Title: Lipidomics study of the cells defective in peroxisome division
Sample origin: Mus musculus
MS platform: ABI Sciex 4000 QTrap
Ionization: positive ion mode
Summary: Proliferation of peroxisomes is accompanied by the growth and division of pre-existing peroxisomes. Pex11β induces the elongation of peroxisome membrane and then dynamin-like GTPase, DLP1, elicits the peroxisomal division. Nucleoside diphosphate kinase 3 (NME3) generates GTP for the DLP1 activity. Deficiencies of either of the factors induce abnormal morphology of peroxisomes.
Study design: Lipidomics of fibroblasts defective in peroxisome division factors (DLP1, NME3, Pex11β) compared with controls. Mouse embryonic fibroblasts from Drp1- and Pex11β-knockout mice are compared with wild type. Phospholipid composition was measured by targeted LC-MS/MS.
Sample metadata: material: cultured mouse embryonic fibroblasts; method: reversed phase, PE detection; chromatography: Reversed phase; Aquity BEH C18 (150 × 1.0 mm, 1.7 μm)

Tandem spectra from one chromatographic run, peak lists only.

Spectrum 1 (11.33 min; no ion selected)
422.4 100
517.8 50
998.1 50

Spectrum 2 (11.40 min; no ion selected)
420.7 50
439.4 50
453.4 100
454.0 50
454.3 50
476.7 100
494.2 50
511.6 50
514.5 50
522.2 50

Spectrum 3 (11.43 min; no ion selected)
436.5 33
489.7 33
517.9 33
518.3 100
568.3 33
724.5 33

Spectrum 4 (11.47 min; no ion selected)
519.1 100
821.6 100
1027.3 100

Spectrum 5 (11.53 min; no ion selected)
408.6 100
408.8 33
453.5 33
453.9 33
454.2 33
454.8 33
468.0 33
472.7 33
513.7 33
514.6 67
576.5 33
769.6 67

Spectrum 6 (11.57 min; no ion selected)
410.2 50
491.1 100
515.0 50
517.4 50
517.8 50
562.3 50
562.8 50
565.1 100
601.3 100
837.8 50

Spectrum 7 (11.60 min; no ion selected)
472.2 100
480.9 100
541.0 50

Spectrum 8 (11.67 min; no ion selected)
409.0 50
453.6 50
454.4 50
454.7 50
455.1 50
456.2 50
468.2 50
469.4 50
508.3 100
513.6 50
639.0 50
1001.8 50

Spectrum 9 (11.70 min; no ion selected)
437.7 50
438.0 50
456.0 100
473.3 50

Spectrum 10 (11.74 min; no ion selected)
479.5 100
646.8 100
1027.3 100

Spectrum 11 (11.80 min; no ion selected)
422.8 33
430.1 33
439.9 33
440.6 33
453.5 33
453.8 67
454.1 33
454.4 100
467.7 33
482.0 33
514.0 67
514.4 33

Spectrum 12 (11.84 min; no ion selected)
489.6 100
509.2 100
520.4 100
